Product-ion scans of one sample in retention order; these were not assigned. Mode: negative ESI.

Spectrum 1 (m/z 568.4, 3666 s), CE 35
312.0 12
494.0 26
508.4 999
518.4 34
521.5 14
530.0 39
532.0 26

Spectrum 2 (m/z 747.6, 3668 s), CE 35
687.6 999

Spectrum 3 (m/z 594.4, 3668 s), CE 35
534.3 999
548.3 46
558.0 15

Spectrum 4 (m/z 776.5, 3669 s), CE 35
227.2 20
281.0 28
325.4 16
406.2 16
447.2 10
570.4 18
606.9 21
680.2 11
688.6 43
689.4 41
705.6 15
716.6 999
730.4 31
731.9 46
740.1 30
746.6 31
757.8 108
758.4 19

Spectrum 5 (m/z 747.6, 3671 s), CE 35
687.6 999

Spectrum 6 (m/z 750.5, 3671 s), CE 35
255.1 11
689.0 32
689.9 358
690.5 999

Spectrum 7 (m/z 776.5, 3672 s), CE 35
227.1 10
313.4 10
385.3 16
421.2 12
454.7 12
581.2 38
660.4 33
688.5 87
689.5 26
716.5 999
729.6 10
730.2 45
757.9 29

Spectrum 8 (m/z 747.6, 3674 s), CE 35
687.6 999

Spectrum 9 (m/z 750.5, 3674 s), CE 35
255.3 14
688.7 14
689.8 321
690.5 999
706.2 11

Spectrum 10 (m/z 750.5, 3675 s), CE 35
377.3 11
691.4 999

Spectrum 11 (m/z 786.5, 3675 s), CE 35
279.3 15
281.4 24
282.6 30
283.4 47
284.4 29
415.2 51
416.5 36
417.3 72
418.2 38
419.3 149
420.3 43
435.2 13
437.4 34
438.5 17
699.4 999
700.4 643

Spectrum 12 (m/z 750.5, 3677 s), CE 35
255.4 11
688.6 14
689.8 405
690.5 999

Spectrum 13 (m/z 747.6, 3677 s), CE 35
661.6 17
688.5 999
701.7 13

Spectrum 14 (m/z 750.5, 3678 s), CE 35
227.3 15
633.1 18
690.4 131
691.5 999
714.8 12
733.5 17

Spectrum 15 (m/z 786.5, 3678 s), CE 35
279.2 24
281.4 51
282.5 23
283.4 71
284.5 34
415.2 50
416.3 11
417.3 95
418.5 36
419.4 179
420.4 70
435.4 28
437.3 24
438.4 23
699.4 918
700.4 999
727.5 20
751.5 25

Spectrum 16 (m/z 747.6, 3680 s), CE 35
661.5 14
687.8 287
688.7 999

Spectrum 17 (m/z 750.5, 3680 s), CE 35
227.5 18
283.5 15
421.2 14
452.5 14
605.8 35
627.3 12
655.3 15
689.9 30
690.7 421
691.5 999
701.7 15
705.3 17
707.1 23
713.1 19
733.3 11
734.3 25

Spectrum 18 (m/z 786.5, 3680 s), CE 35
279.2 24
281.3 45
282.4 17
283.3 65
284.3 32
415.3 38
416.4 19
417.4 62
418.7 28
419.3 151
420.3 71
435.3 15
437.3 77
699.4 999
700.5 869
772.2 14

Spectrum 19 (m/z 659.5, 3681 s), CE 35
242.1 81
306.2 53
329.3 999
355.9 245
364.9 39
383.3 44
421.5 54
527.8 47
541.1 57
569.1 116
575.0 114
579.5 225
612.9 39
615.5 61
623.4 430
629.5 178
640.8 53
650.5 294

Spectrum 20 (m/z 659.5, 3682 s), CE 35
239.2 23
243.0 74
328.1 37
329.4 999
483.5 24
562.3 30
564.1 21
569.1 25
579.4 284
585.0 22
586.5 75
599.3 40
623.6 70
625.4 28
631.9 25
641.0 70
641.6 73
642.3 39

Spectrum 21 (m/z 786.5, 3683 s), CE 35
279.3 23
281.4 30
283.3 50
415.2 22
417.3 80
419.3 121
435.5 10
437.4 44
699.4 999
750.3 19

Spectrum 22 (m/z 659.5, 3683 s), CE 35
279.1 225
296.9 302
330.5 407
376.1 186
417.3 246
421.1 252
477.4 182
482.4 163
579.8 327
580.6 684
588.8 442
600.2 171
602.3 399
614.6 299
622.6 198
624.2 999
629.3 209
642.3 160

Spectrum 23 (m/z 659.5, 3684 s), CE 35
277.5 24
312.6 20
327.1 20
329.3 999
433.3 56
457.2 25
461.0 23
471.4 21
501.4 22
559.1 30
569.2 59
579.4 498
588.4 25
599.6 32
622.4 25
623.2 207
630.7 87
642.4 45

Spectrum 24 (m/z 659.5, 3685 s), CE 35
241.4 107
329.3 541
330.2 362
346.1 100
358.1 86
422.6 217
433.6 221
472.6 88
497.2 153
503.3 264
534.3 124
571.5 274
580.4 999
618.0 95
620.9 361
622.2 113
624.4 860
642.0 150

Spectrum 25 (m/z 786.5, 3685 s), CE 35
279.3 21
281.3 38
283.4 48
415.4 26
417.2 84
419.4 121
435.4 14
437.3 28
699.4 999

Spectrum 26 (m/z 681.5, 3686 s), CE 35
193.1 43
229.1 11
233.2 80
249.3 23
251.1 81
293.4 22
311.2 14
329.3 999
331.3 12
351.3 267

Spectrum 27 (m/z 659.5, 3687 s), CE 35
290.2 31
329.4 357
330.4 113
334.4 22
421.6 59
458.1 23
467.5 31
498.4 138
534.1 98
554.1 40
562.5 111
580.4 999
584.7 24
624.1 334
641.2 25
642.0 77
643.1 119

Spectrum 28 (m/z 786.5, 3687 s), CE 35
279.2 21
281.4 51
283.4 58
415.3 33
417.4 73
419.4 110
435.3 18
437.2 27
699.5 999

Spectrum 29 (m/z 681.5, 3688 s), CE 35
193.0 28
229.3 11
233.2 109
249.2 23
251.1 88
329.3 999
333.3 12
351.2 398

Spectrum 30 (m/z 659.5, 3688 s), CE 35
329.3 82
331.2 81
339.3 74
373.4 141
376.9 40
402.6 71
433.7 39
473.2 38
485.2 92
487.5 46
505.2 103
569.3 140
577.2 84
579.4 999
581.5 165
623.3 522
625.3 82
628.9 65

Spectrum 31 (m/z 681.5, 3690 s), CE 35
193.1 29
211.0 16
229.3 11
231.1 19
233.1 77
249.1 13
251.2 88
311.2 17
329.3 999
351.2 250
449.3 17
663.4 11

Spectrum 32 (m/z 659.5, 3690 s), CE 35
291.2 29
329.4 56
358.1 22
384.1 39
433.2 42
505.3 20
513.5 22
535.4 53
579.5 999
581.6 24
615.6 192
617.1 50
623.2 216
625.3 213
642.1 59
642.8 35
643.6 23
647.6 58

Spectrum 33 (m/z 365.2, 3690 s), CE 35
227.2 17
322.2 11
329.3 999
347.2 32

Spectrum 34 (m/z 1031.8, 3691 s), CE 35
329.3 197
642.6 10
687.6 999
699.8 25
701.5 131
707.9 10
837.9 16
972.6 61
1013.3 16

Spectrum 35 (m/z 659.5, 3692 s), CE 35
268.0 30
329.5 71
330.6 179
444.5 57
489.6 29
565.0 70
566.4 98
579.5 999
580.5 111
581.5 334
597.1 25
615.1 30
615.8 23
617.2 180
623.3 173
625.4 138
643.7 31
647.3 25

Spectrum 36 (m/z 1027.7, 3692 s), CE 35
697.4 999
755.1 20
963.3 12
981.1 25
991.4 13
1004.0 56
1005.0 54
1009.2 13
1022.8 11

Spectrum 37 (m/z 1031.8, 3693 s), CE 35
329.3 53
687.6 999
699.1 20
699.8 16
701.4 53
775.8 10
810.4 34
972.7 26
995.8 11
1013.4 44

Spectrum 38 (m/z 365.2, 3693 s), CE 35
227.1 20
305.1 12
319.2 37
320.8 13
322.3 10
329.2 999
330.3 12
345.0 26
347.1 27
351.1 10

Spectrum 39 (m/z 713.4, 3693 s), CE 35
243.0 24
265.1 47
283.1 197
365.3 98
381.1 48
382.3 46
383.2 999
384.2 55
437.2 21
476.2 25
477.4 19
494.2 11
495.1 15
522.1 19
555.3 52
556.2 19
594.2 245
595.3 135

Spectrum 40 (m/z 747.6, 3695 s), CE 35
687.6 999

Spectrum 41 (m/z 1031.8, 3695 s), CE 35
329.2 181
456.1 10
529.3 11
651.5 11
687.6 999
688.2 11
699.8 14
701.3 98
841.3 22
869.4 21
891.5 16
972.9 57
1001.9 10
1003.4 18
1013.9 55

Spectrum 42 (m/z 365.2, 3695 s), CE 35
227.0 31
305.5 18
319.4 15
321.2 16
327.2 26
328.0 14
329.3 999
347.2 24
350.7 22

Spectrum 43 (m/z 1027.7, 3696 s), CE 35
365.0 11
597.6 32
697.4 999
888.6 17
988.1 10
1002.2 12
1009.6 32

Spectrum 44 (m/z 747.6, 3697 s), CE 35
687.7 999

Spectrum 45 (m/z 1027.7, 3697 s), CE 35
383.1 17
597.7 12
697.5 999
984.4 15
991.5 11

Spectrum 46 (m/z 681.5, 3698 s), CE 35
193.0 29
229.3 16
231.1 23
233.0 167
234.2 36
251.0 137
252.1 50
311.3 16
329.3 999
330.3 260
351.3 509
352.2 201
353.3 193
371.2 25
511.4 142
525.5 29
583.5 217
665.5 65

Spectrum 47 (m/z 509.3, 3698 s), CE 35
153.0 188
281.5 261
283.3 122
284.2 67
311.1 152
329.3 999
353.2 103
422.5 91
434.6 55
435.2 170
436.4 220
449.2 53
463.2 105
471.2 69
472.2 97
473.5 150
474.3 81
491.3 101

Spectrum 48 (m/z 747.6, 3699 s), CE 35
687.6 999

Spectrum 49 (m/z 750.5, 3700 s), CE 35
419.2 18
532.2 21
689.6 213
690.5 999
732.5 13

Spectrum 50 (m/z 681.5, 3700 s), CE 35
211.1 17
229.1 23
231.1 33
233.1 200
234.2 28
249.2 30
251.2 136
252.2 18
293.2 14
329.3 999
330.3 168
351.2 595
352.2 114
353.2 137
511.4 39
525.5 22
583.4 178
665.6 57

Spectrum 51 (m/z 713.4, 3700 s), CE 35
243.1 14
265.1 57
281.4 21
282.5 30
283.2 185
365.2 45
381.3 41
383.3 999
384.4 18
437.3 37
438.3 21
476.3 141
477.4 46
494.3 224
495.3 96
555.1 41
594.2 915
595.2 270

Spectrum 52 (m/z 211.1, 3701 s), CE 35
151.0 12
155.1 26
165.0 29
167.2 96
175.2 12
181.1 19
183.2 999
193.1 294

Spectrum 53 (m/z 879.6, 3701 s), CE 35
291.3 24
309.7 55
311.2 27
329.4 999
330.3 61
431.3 20
489.2 13
507.4 14
527.2 18
534.4 307
535.5 30
548.0 61
549.1 159
690.2 13
763.9 16
791.8 36
835.5 14
861.2 38

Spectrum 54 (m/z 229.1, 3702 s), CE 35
97.0 19
123.1 10
125.1 147
127.1 132
155.1 138
165.2 54
167.1 98
171.0 45
183.1 78
185.2 37
193.1 14
201.2 10
209.1 466
211.1 999

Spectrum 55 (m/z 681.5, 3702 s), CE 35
211.1 14
221.3 12
229.3 31
231.1 30
233.2 231
234.2 24
249.1 36
251.3 137
252.2 15
329.3 999
330.3 211
351.2 649
352.2 126
353.3 106
371.4 25
511.5 26
583.4 175
665.6 41

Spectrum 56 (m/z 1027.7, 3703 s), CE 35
665.9 23
697.5 670
698.5 999
699.1 28
976.6 14
996.1 30
1006.9 69
1010.4 86
1011.1 60

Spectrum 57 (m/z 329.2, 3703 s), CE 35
171.0 145
172.2 71
183.1 59
184.1 40
193.1 31
194.2 28
209.1 39
210.1 53
211.1 620
212.1 537
229.1 999
230.2 855
292.3 35
293.3 134
294.3 288
310.3 50
311.3 206
312.3 430

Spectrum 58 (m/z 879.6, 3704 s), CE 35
253.0 19
293.4 10
309.5 50
313.5 66
329.3 999
330.2 75
506.2 25
534.5 339
535.4 82
548.6 67
549.4 247
571.4 14
648.2 10
685.6 14
761.2 11
819.2 25
820.5 43
860.2 14

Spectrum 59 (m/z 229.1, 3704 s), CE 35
97.0 15
125.1 124
127.0 126
155.1 132
165.1 77
167.2 116
171.0 28
183.1 87
185.2 30
193.1 30
209.1 426
211.1 999

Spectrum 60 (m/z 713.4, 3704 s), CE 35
265.2 74
282.0 16
283.2 247
365.4 12
381.2 20
383.2 809
437.2 15
476.2 228
477.3 78
494.2 344
495.3 101
555.2 14
594.2 999
595.2 315

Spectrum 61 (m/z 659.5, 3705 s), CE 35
241.2 35
329.3 945
429.3 65
493.6 18
513.4 10
543.6 17
579.5 999
587.6 12
597.7 13
599.3 14
613.2 13
623.3 411
624.2 50
629.3 23
639.7 29
640.4 11
641.5 68
642.5 24

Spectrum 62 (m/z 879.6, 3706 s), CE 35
309.3 61
313.4 90
329.3 999
330.2 41
461.4 11
534.4 188
535.5 62
548.0 26
549.2 183
601.2 18
819.5 12
861.6 18

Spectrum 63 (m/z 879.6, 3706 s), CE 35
253.3 39
310.6 47
311.4 46
313.3 29
314.4 39
329.3 999
330.4 291
331.3 54
494.4 23
534.8 129
535.6 140
536.4 221
549.3 240
550.4 118
602.7 33
621.0 18
778.3 38
862.5 103

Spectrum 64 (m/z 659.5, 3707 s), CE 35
211.2 12
283.2 12
307.4 19
311.5 36
329.4 999
390.6 24
425.2 15
426.0 26
473.5 21
512.2 21
579.4 744
585.2 16
623.2 296
640.4 127
641.4 328
642.3 14

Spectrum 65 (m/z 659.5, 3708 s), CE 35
211.1 13
229.2 23
329.3 999
330.3 298
579.5 55
580.5 27
623.3 29
624.3 15
641.4 19

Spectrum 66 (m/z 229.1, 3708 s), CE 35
97.0 28
123.1 14
125.1 160
127.1 152
155.1 151
165.1 73
167.2 108
171.1 30
183.2 82
185.2 53
193.2 26
201.1 15
209.2 428
211.2 999
229.2 18

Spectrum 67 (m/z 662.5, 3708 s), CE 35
280.2 161
331.4 562
333.2 288
339.3 271
366.2 590
372.5 172
389.4 328
475.5 552
480.3 270
546.3 263
558.4 226
580.5 301
601.3 208
624.5 983
644.2 999
645.5 792
647.7 543
662.7 239

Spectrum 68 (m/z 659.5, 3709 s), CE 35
211.2 40
329.3 450
347.4 16
372.7 18
387.4 30
413.4 18
431.4 19
451.5 18
571.6 47
573.4 38
579.5 999
588.7 23
616.6 20
622.2 92
623.0 205
627.7 34
640.5 75
641.6 149

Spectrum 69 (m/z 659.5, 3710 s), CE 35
211.1 13
229.2 30
230.2 10
329.3 999
330.3 353
579.4 38
622.9 12
641.4 17

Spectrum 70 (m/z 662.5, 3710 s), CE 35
243.0 567
299.1 127
311.4 315
325.1 543
366.2 177
420.6 283
472.2 294
490.7 302
562.4 193
563.5 325
579.2 353
580.5 136
618.5 417
624.2 708
626.1 229
635.3 427
644.1 437
645.7 999

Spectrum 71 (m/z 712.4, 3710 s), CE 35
264.1 13
281.2 17
282.2 21
381.3 56
382.2 17
475.7 40
476.3 309
494.2 432
576.4 16
593.2 70
594.2 999

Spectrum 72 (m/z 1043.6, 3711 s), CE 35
611.2 355
792.8 999
885.2 196
963.0 463
1025.4 235

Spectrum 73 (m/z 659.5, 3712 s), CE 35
211.1 14
229.2 18
329.3 999
330.3 378
579.5 11

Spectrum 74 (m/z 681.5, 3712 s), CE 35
211.2 16
221.1 12
229.3 29
231.1 45
233.2 258
249.2 45
251.2 145
329.3 999
351.2 752

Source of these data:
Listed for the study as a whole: food metagenome, blank sample
Mass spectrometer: LTQ-FT (Thermo Fisher Scientific)
This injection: food: Bread; organism: food metagenome
Study: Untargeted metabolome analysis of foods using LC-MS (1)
